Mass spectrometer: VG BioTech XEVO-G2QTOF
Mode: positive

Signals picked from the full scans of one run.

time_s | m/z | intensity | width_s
343 | 423.291 | 5.7e2 | 3
343 | 535.247 | 3.9e2 | 3
343 | 470.259 | 8.2e2 | 2
343 | 1087.496 | 7.0e2 | 2
343 | 548.319 | 6.0e2 | 2
343 | 169.977 | 3.8e2 | 5
343 | 405.281 | 3.7e2 | 2
343 | 158.004 | 6.0e2 | 3
345 | 433.240 | 5.0e2 | 2
345 | 130.966 | 3.8e2 | 2
345 | 602.316 | 4.2e2 | 3
345 | 381.133 | 3.7e2 | 3
345 | 283.168 | 4.2e2 | 3
345 | 283.173 | 4.5e2 | 2
346 | 470.266 | 7.9e2 | 3
346 | 590.270 | 4.0e2 | 1
346 | 158.004 | 3.8e2 | 2
346 | 590.281 | 4.6e2 | 1
346 | 1053.501 | 4.7e2 | 0
346 | 602.283 | 3.6e2 | 1
347 | 602.271 | 8.6e2 | 1
347 | 533.234 | 3.6e2 | 1
347 | 488.266 | 4.2e2 | 2
347 | 623.192 | 8.2e2 | 2
347 | 735.324 | 5.7e2 | 1
347 | 1097.415 | 5.3e2 | 1
347 | 551.228 | 9.7e2 | 2
347 | 513.199 | 8.4e2 | 1
347 | 171.103 | 5.0e2 | 2
347 | 1154.495 | 4.5e2 | 1
347 | 1018.459 | 4.4e2 | 1
347 | 551.218 | 1.0e3 | 2
347 | 973.554 | 4.6e2 | 1
348 | 416.227 | 7.3e2 | 1
348 | 999.444 | 6.9e2 | 1
348 | 1154.445 | 5.4e2 | 1
348 | 1116.435 | 5.2e2 | 1
348 | 363.124 | 4.5e2 | 1
348 | 974.521 | 4.8e2 | 1
348 | 570.253 | 3.9e2 | 2
348 | 109.064 | 3.6e2 | 2
348 | 1169.986 | 4.8e2 | 1
348 | 434.249 | 8.0e2 | 1
348 | 612.280 | 5.2e2 | 1
348 | 1098.438 | 5.2e2 | 2
348 | 434.230 | 4.3e2 | 1
348 | 125.063 | 4.3e2 | 2
348 | 973.524 | 1.0e3 | 1
348 | 630.299 | 7.2e2 | 1
348 | 1037.461 | 5.7e2 | 1
348 | 991.545 | 4.9e2 | 2
348 | 284.173 | 4.6e2 | 2
348 | 514.193 | 3.9e2 | 1
348 | 999.464 | 6.2e2 | 1
348 | 938.507 | 4.0e2 | 1
348 | 1160.450 | 3.7e2 | 1
348 | 974.529 | 6.2e2 | 1
348 | 1018.491 | 5.3e2 | 1
348 | 567.166 | 4.9e2 | 1
348 | 983.378 | 4.5e2 | 1
348 | 453.262 | 3.7e2 | 2
348 | 1115.416 | 7.6e2 | 1
348 | 1074.485 | 7.0e2 | 1
348 | 1116.455 | 6.5e2 | 1
348 | 1120.990 | 4.2e2 | 3
348 | 437.255 | 3.9e2 | 1
349 | 171.092 | 9.8e2 | 2
349 | 1413.082 | 6.5e2 | 1
349 | 612.287 | 5.8e2 | 1
349 | 1136.443 | 5.4e2 | 2
349 | 297.189 | 4.7e2 | 1
349 | 363.128 | 4.2e2 | 1
349 | 471.266 | 8.0e2 | 1
349 | 1170.969 | 6.8e2 | 2
349 | 1098.415 | 6.3e2 | 1
349 | 1056.517 | 5.3e2 | 2
349 | 1160.974 | 4.2e2 | 1
349 | 489.278 | 4.0e2 | 1
349 | 1037.496 | 8.9e2 | 1
349 | 955.510 | 7.1e2 | 1
349 | 919.496 | 5.9e2 | 2
349 | 397.224 | 4.5e2 | 2
349 | 1075.508 | 4.1e2 | 2
349 | 955.523 | 9.7e2 | 2
349 | 551.226 | 7.9e2 | 1
349 | 1097.442 | 5.9e2 | 1
349 | 1174.471 | 4.9e2 | 2
349 | 416.234 | 7.1e2 | 2
349 | 1160.463 | 4.5e2 | 1
349 | 938.532 | 4.2e2 | 1
349 | 171.088 | 7.2e2 | 1
349 | 1092.544 | 6.6e2 | 1
349 | 1463.083 | 4.5e2 | 2
349 | 955.545 | 4.3e2 | 1
349 | 1414.066 | 4.2e2 | 2
349 | 455.268 | 3.9e2 | 1
349 | 1116.422 | 6.8e2 | 2
349 | 999.455 | 5.8e2 | 2
349 | 1098.439 | 5.7e2 | 1
349 | 1038.480 | 4.6e2 | 2
349 | 992.556 | 3.7e2 | 1
349 | 1154.467 | 8.4e2 | 2
349 | 1412.592 | 6.8e2 | 2
349 | 991.529 | 6.6e2 | 2
349 | 1055.533 | 6.1e2 | 1
349 | 1404.106 | 5.5e2 | 1
349 | 956.523 | 4.1e2 | 3
349 | 534.205 | 4.1e2 | 2
349 | 1135.416 | 8.0e2 | 1
349 | 95.086 | 5.3e2 | 3
349 | 1453.098 | 3.7e2 | 1
350 | 1404.078 | 7.4e2 | 1
350 | 95.088 | 4.2e2 | 1
350 | 319.188 | 4.2e2 | 1
350 | 416.228 | 7.8e2 | 2
350 | 1000.452 | 4.3e2 | 1
350 | 630.285 | 5.1e2 | 1
350 | 1461.574 | 4.5e2 | 1
350 | 1364.124 | 3.6e2 | 1
350 | 956.510 | 6.4e2 | 1
350 | 630.293 | 5.7e2 | 1
350 | 1160.961 | 7.9e2 | 2
350 | 1136.452 | 7.7e2 | 0
350 | 974.520 | 7.3e2 | 2
350 | 513.191 | 9.5e2 | 1
350 | 1453.075 | 4.9e2 | 0
350 | 1120.972 | 4.4e2 | 1
350 | 109.066 | 4.3e2 | 4
350 | 1000.473 | 3.9e2 | 1
350 | 1174.459 | 3.8e2 | 2
350 | 551.212 | 7.6e2 | 0
350 | 938.514 | 5.6e2 | 3
350 | 605.185 | 4.3e2 | 0
350 | 302.184 | 3.7e2 | 3
350 | 151.076 | 8.3e2 | 8
350 | 1161.459 | 6.8e2 | 2
350 | 1037.500 | 6.6e2 | 1
350 | 1404.595 | 6.1e2 | 4
350 | 1462.578 | 4.7e2 | 2
350 | 737.314 | 4.0e2 | 1
350 | 1461.548 | 4.0e2 | 0
350 | 319.193 | 9.2e2 | 3
350 | 991.538 | 6.6e2 | 2
350 | 974.557 | 6.4e2 | 1
350 | 363.119 | 4.6e2 | 2
350 | 956.542 | 3.9e2 | 1
351 | 919.503 | 7.0e2 | 2
351 | 471.270 | 7.5e2 | 2
351 | 1414.101 | 5.7e2 | 3
351 | 973.495 | 4.9e2 | 1
351 | 983.389 | 5.0e2 | 3
351 | 1169.955 | 9.9e2 | 2
351 | 1412.612 | 4.4e2 | 2
351 | 1404.073 | 4.3e2 | 0
351 | 532.325 | 3.8e2 | 1
351 | 1154.487 | 3.8e2 | 1
351 | 965.379 | 5.4e2 | 1
351 | 1453.572 | 4.6e2 | 3
351 | 1097.445 | 4.5e2 | 2
351 | 1461.586 | 4.5e2 | 1
351 | 513.199 | 7.3e2 | 3
351 | 1413.092 | 6.9e2 | 3
351 | 107.086 | 9.5e2 | 6
351 | 1160.462 | 4.4e2 | 3
351 | 1019.461 | 3.7e2 | 2
351 | 973.550 | 1.0e3 | 1
351 | 434.238 | 9.5e2 | 1
351 | 736.316 | 9.4e2 | 3
351 | 974.542 | 6.9e2 | 3
351 | 1136.452 | 6.0e2 | 1
352 | 955.518 | 8.0e2 | 3
352 | 1116.457 | 4.4e2 | 1
352 | 624.189 | 4.2e2 | 1
352 | 1404.580 | 5.7e2 | 2
352 | 999.457 | 5.0e2 | 2
352 | 1412.576 | 4.9e2 | 2
352 | 504.296 | 5.5e2 | 3
352 | 1453.064 | 4.4e2 | 2
352 | 124.084 | 8.4e2 | 7
352 | 532.334 | 4.4e2 | 1
352 | 630.282 | 4.1e2 | 2
352 | 1136.441 | 5.1e2 | 1
352 | 736.304 | 6.7e2 | 1
352 | 1170.976 | 6.3e2 | 1
352 | 1413.612 | 5.0e2 | 1
352 | 1462.086 | 4.7e2 | 2
352 | 1463.068 | 3.9e2 | 1
352 | 1154.429 | 3.9e2 | 1
352 | 992.543 | 4.3e2 | 3
352 | 991.549 | 4.1e2 | 1
352 | 1462.593 | 4.0e2 | 1
352 | 1055.472 | 7.4e2 | 1
352 | 1404.093 | 7.3e2 | 1
352 | 603.272 | 3.9e2 | 1
352 | 1017.480 | 9.2e2 | 1
352 | 434.245 | 6.6e2 | 1
353 | 1161.462 | 3.9e2 | 1
353 | 612.289 | 4.4e2 | 2
353 | 956.511 | 3.7e2 | 1
353 | 1017.442 | 5.7e2 | 1
